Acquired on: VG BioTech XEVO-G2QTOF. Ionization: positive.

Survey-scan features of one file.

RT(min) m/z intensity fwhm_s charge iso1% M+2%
3.79 233.138 7.3e2 5 - - -
3.79 391.120 6.9e2 6 - - -
3.79 933.255 6.3e2 8 - - -
3.79 843.291 5.7e2 7 - - -
3.79 235.133 5.4e2 6 - - -
3.79 233.148 4.4e2 8 - - -
3.79 123.081 2.0e2 5 - - -
3.79 121.064 1.5e2 8 - - -
3.81 619.239 6.5e2 7 - - -
3.81 576.274 6.2e2 12 - - -
3.81 205.084 3.9e2 6 - - -
3.81 127.034 3.6e2 8 - - -
3.81 627.306 2.4e2 13 - - -
3.81 179.105 2.2e2 8 - - -
3.81 208.139 2.0e2 29 - - -
3.81 1003.470 1.9e2 7 - - -
3.81 151.111 1.9e2 7 - - -
3.83 610.282 4.7e2 8 - - -
3.83 640.271 3.9e2 11 - - -
3.83 473.207 3.7e2 10 - - -
3.83 924.276 3.1e2 8 - - -
3.83 435.170 2.9e2 16 - - -
3.83 654.254 2.3e2 7 - - -
3.83 1002.463 1.8e2 4 - - -
3.83 237.146 1.4e2 9 - - -
3.85 521.257 5.2e2 9 - - -
3.85 153.128 3.0e2 9 - - -
3.85 623.267 2.2e2 9 - - -
3.85 638.257 2.1e2 17 - - -
3.85 153.091 2.1e2 15 - - -
3.86 135.117 4.6e2 12 - - -
3.86 622.280 3.9e2 9 - - -
3.86 327.086 3.9e2 5 - - -
3.86 533.265 2.9e2 8 - - -
3.86 181.119 1.8e2 9 - - -
3.88 189.126 4.8e2 14 - - -
3.88 429.177 3.6e2 7 - - -
3.88 417.153 3.2e2 7 - - -
3.88 640.294 2.4e2 10 - - -
3.88 471.279 2.2e2 10 - - -
3.95 594.277 6.4e2 14 1 33 -
3.95 591.283 3.7e2 8 - - -
3.96 185.083 6.6e2 8 - - -
3.96 577.270 4.1e2 12 - - -
3.96 149.132 2.3e2 17 - - -
3.98 599.218 7.8e2 4 - - -
3.98 443.314 7.2e2 3 - - -
3.98 185.079 6.5e2 6 - - -
3.98 504.201 6.3e2 7 - - -
3.98 139.075 6.2e2 9 - - -
3.98 217.155 2.8e2 21 - - -
3.98 344.140 2.8e2 9 - - -
3.98 139.110 2.1e2 16 - - -
3.98 485.253 1.7e2 11 - - -
4.00 576.283 5.0e2 13 - - -
4.00 371.199 4.0e2 10 - - -
4.00 580.214 3.1e2 6 - - -
4.00 503.179 2.4e2 6 - - -
4.00 502.248 1.8e2 14 - - -
4.00 467.256 1.5e2 10 - - -
4.01 339.110 6.8e2 6 - - -
4.01 207.066 3.5e2 8 - - -
4.01 469.257 2.7e2 34 - - -
4.01 475.224 2.5e2 12 - - -
4.01 477.211 2.3e2 12 - - -
4.01 467.227 1.9e2 12 - - -
4.01 224.167 1.8e2 9 - - -
4.01 186.956 1.7e2 5 - - -
4.01 684.312 1.6e2 9 - - -
4.01 107.087 1.3e2 13 - - -
4.03 706.268 4.6e2 5 - - -
4.03 435.162 4.2e2 6 - - -
4.03 330.131 3.5e2 11 - - -
4.03 251.163 2.7e2 20 - - -
4.03 147.117 2.5e2 16 - - -
4.03 627.296 2.0e2 15 - - -
4.06 195.065 4.5e2 10 - - -
4.06 178.058 4.1e2 7 - - -
4.06 226.182 3.4e2 7 - - -
4.06 513.185 2.2e2 11 - - -
4.06 251.160 2.1e2 22 - - -
4.06 540.233 2.0e2 6 - - -
4.07 137.096 5.6e2 7 - - -
4.07 434.271 2.0e2 12 - - -
4.07 501.150 2.0e2 6 - - -
4.07 165.128 1.7e2 10 - - -
4.07 571.235 1.7e2 12 - - -
4.07 425.156 1.7e2 10 - - -
4.09 603.361 7.3e2 10 - - -
4.09 301.183 6.6e2 9 - - -
4.09 754.319 6.3e2 9 - - -
4.09 411.324 5.7e2 5 - - -
4.09 325.111 4.8e2 10 - - -
4.09 413.341 4.6e2 5 - - -
4.09 585.337 4.5e2 4 - - -
4.09 253.141 4.5e2 5 - - -
4.09 177.128 1.7e2 9 - - -
4.09 163.111 1.6e2 8 - - -
4.09 141.092 1.6e2 15 - - -
4.09 656.286 1.5e2 5 - - -
4.09 127.111 1.3e2 13 - - -
4.12 182.188 6.5e2 6 - - -
4.12 158.004 2.4e2 23 - - -
4.12 496.283 2.0e2 9 - - -
4.12 433.249 1.3e2 11 - - -
4.14 133.100 7.4e2 10 - - -
4.14 487.269 4.4e2 6 - - -
4.14 642.292 3.6e2 9 - - -
4.14 499.236 2.9e2 10 - - -
4.14 130.965 2.3e2 40 - - -
4.14 515.158 2.2e2 20 - - -
4.14 492.203 2.1e2 6 - - -
4.14 340.119 1.4e2 15 - - -
4.16 607.263 6.0e2 7 - - -
4.16 541.212 3.4e2 11 - - -
4.16 552.226 3.1e2 8 - - -
4.16 517.246 3.0e2 11 - - -
4.16 658.296 2.5e2 11 - - -
4.16 623.258 2.0e2 13 - - -
4.16 203.179 1.8e2 11 - - -
4.20 541.360 3.2e2 8 - - -
4.20 110.020 1.8e2 22 - - -
4.23 265.161 2.6e2 24 - - -
4.23 299.164 2.3e2 10 - - -
4.23 656.271 1.9e2 11 - - -
4.23 523.209 1.7e2 9 - - -
4.25 590.291 7.1e2 12 - - -
4.25 253.182 5.5e2 8 - - -
4.25 584.233 5.1e2 8 - - -
4.25 309.218 5.0e2 13 - - -
4.25 501.249 4.9e2 7 - - -
4.25 435.162 4.8e2 7 - - -
4.25 505.281 4.5e2 17 - - -
4.25 483.235 2.8e2 15 - - -
4.25 471.268 2.3e2 7 - - -
4.25 542.213 1.4e2 24 - - -
4.27 424.299 6.1e2 8 - - -
4.27 654.253 5.2e2 8 - - -
4.27 437.266 4.6e2 14 - - -
4.27 459.321 4.4e2 14 - - -
4.27 255.196 3.3e2 8 - - -
4.27 657.240 2.7e2 10 - - -
4.27 567.323 2.7e2 12 - - -
4.27 455.187 1.5e2 14 - - -
4.31 485.254 6.8e2 17 - - -
4.31 435.256 5.3e2 8 - - -
4.31 303.237 5.0e2 10 - - -
4.31 467.241 4.4e2 9 - - -
4.31 253.178 4.2e2 10 - - -
4.31 1169.385 3.6e2 16 - - -
4.31 460.307 1.7e2 18 - - -
4.31 591.263 1.6e2 10 - - -
4.31 223.135 1.4e2 14 - - -
4.34 453.268 7.6e2 8 - - -
4.34 714.283 6.5e2 10 - - -
4.34 469.260 4.8e2 13 - - -
4.34 158.001 3.4e2 9 - - -
4.34 167.142 2.9e2 10 - - -
4.34 183.063 2.9e2 7 - - -
4.34 271.202 1.5e2 10 - - -
4.34 125.093 1.5e2 14 - - -
4.34 143.071 1.5e2 10 - - -
4.35 585.249 5.1e2 14 - - -
4.35 205.072 4.1e2 16 - - -
4.35 658.272 2.7e2 15 - - -
4.35 565.208 2.7e2 14 - - -
4.35 161.131 2.6e2 7 - - -
4.35 303.224 2.1e2 13 - - -
4.35 521.272 1.7e2 23 - - -
4.35 187.095 1.5e2 8 - - -
4.37 416.265 6.6e2 10 - - -
4.37 305.245 6.4e2 6 - - -
4.37 201.162 5.8e2 12 - - -
4.37 622.359 3.7e2 14 - - -
4.37 121.100 3.3e2 16 - - -
4.37 586.243 2.9e2 11 - - -
4.37 195.174 2.9e2 6 - - -
4.37 145.101 2.0e2 10 - - -
4.39 642.291 6.9e2 9 - - -
4.39 257.190 6.8e2 5 - - -
4.39 173.132 5.9e2 30 - - -
4.39 195.063 5.6e2 11 - - -
4.39 237.188 3.3e2 16 - - -
4.39 239.177 3.2e2 12 - - -
4.39 473.290 2.9e2 14 - - -
4.39 325.110 2.8e2 11 - - -
4.39 465.232 2.8e2 15 - - -
4.39 601.243 2.8e2 15 - - -
4.39 275.202 2.3e2 13 - - -
4.39 487.274 2.2e2 15 - - -
4.39 159.117 1.6e2 14 - - -
4.39 169.050 1.5e2 9 - - -
4.44 251.128 5.5e2 6 - - -
4.44 549.224 4.1e2 26 - - -
4.44 567.244 4.1e2 9 - - -
4.44 1170.401 3.9e2 16 - - -
4.44 605.270 3.8e2 9 - - -
4.44 455.276 3.7e2 12 - - -
4.44 111.020 3.1e2 23 - - -
4.44 233.153 3.0e2 10 - - -
